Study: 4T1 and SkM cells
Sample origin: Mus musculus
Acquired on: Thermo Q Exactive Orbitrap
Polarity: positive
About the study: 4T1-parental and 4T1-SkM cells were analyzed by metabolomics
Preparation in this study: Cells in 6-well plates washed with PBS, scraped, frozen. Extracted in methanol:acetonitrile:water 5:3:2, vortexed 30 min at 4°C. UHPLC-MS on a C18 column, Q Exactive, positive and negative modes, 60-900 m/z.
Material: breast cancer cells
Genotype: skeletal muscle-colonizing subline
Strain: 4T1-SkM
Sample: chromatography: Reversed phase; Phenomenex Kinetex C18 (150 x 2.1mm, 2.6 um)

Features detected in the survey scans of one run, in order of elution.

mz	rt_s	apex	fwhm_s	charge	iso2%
214.216	140	6.2e3	3	-	-
240.232	140	3.9e3	9	-	-
422.309	140	2.3e3	5	-	-
100.063	140	4.8e4	4	-	-
85.040	140	2.9e4	4	-	-
179.093	140	1.9e4	3	-	-
360.311	140	1.6e4	2	-	-
140.082	140	9.5e3	4	-	-
112.063	140	7.7e3	4	-	-
94.053	140	7.1e3	2	-	-
259.246	140	6.3e3	3	-	-
352.305	140	6.1e3	2	-	-
357.261	140	5.5e3	3	-	-
335.279	140	5.3e3	3	-	-
99.055	140	5.2e3	2	-	-
345.282	140	2.9e3	9	-	-
316.285	141	2.7e4	2	-	-
303.180	141	1.4e4	3	-	-
291.253	141	9.9e3	2	-	-
313.235	141	7.5e3	3	-	-
302.269	141	2.8e4	3	1	-
247.227	141	9.2e3	2	-	-
324.251	141	6.7e3	3	-	-
394.874	141	2.9e3	11	-	-
462.861	141	2.1e3	6	-	-
258.243	142	3.9e4	5	-	-
288.253	142	6.8e3	7	-	-
283.263	142	5.2e3	4	-	-
299.258	142	4.4e3	2	-	-
769.241	142	2.6e3	4	-	-
272.258	143	1.0e4	2	-	-
678.478	143	4.8e3	3	1	-
141.102	143	1.8e3	11	-	-
634.452	143	5.4e3	3	-	-
590.426	144	7.2e3	3	-	-
84.911	144	1.9e3	9	-	-
86.096	144	2.7e4	3	-	-
546.400	144	8.8e3	2	-	-
96.922	144	8.7e3	11	-	-
74.071	144	8.7e3	3	-	-
125.084	144	6.5e3	8	-	-
502.373	144	5.8e3	3	-	-
507.329	144	5.0e3	2	-	-
551.354	144	4.9e3	2	-	-
145.979	144	2.0e3	6	-	-
150.113	144	1.8e3	5	-	-
337.143	145	2.1e4	2	-	-
463.303	145	5.2e3	2	-	-
458.347	145	3.7e3	3	-	-
254.248	145	3.3e3	4	-	-
419.277	145	2.6e3	2	-	-
162.907	145	2.2e3	4	-	-
172.133	145	4.2e3	2	-	-
369.282	145	3.0e3	5	-	-
84.066	145	2.8e3	5	-	-
90.507	145	2.4e3	6	-	-
231.928	145	1.8e3	5	-	-
214.216	146	3.9e4	2	-	-
179.093	146	6.9e3	4	-	-
453.343	146	2.0e3	6	-	-
718.573	146	1.9e3	4	-	-
300.992	146	9.8e3	2	-	-
457.276	146	2.2e3	12	-	-
206.190	146	2.1e3	9	-	-
305.268	147	8.8e3	2	-	-
327.250	147	6.9e3	3	-	-
140.986	147	4.5e3	6	-	-
322.295	147	3.0e3	3	-	-
218.108	147	2.7e3	4	-	-
300.289	147	1.9e3	3	-	-
261.242	147	9.3e3	3	-	-
65.019	147	2.2e3	21	-	-
284.331	147	1.9e3	6	-	-
226.216	147	1.8e3	10	-	-
133.105	147	1.8e3	10	-	-
637.305	148	2.9e5	2	1	7
654.332	148	8.7e4	2	1	-
696.342	148	5.4e4	2	-	-
659.287	148	3.4e4	2	1	-
675.261	148	3.0e4	2	1	-
682.363	148	1.2e4	2	-	-
700.313	148	1.1e4	2	-	-
160.965	148	2.0e3	10	-	-
228.232	149	2.6e4	2	1	-
125.084	149	8.1e3	6	-	-
130.522	149	3.0e3	4	-	-
268.263	149	2.7e3	12	-	-
213.983	149	2.1e3	15	-	-
145.979	149	1.9e3	3	-	-
84.057	150	2.2e4	19	-	-
168.978	150	1.7e4	5	-	-
353.121	150	1.7e4	2	-	-
186.004	150	1.4e4	5	-	-
172.115	150	8.6e3	2	-	-
556.442	150	5.5e3	5	-	-
476.355	150	1.9e3	6	-	-
813.619	150	2.0e3	10	-	-
512.415	151	9.6e3	3	-	-
468.389	151	8.0e3	3	-	-
424.363	151	5.9e3	5	-	-
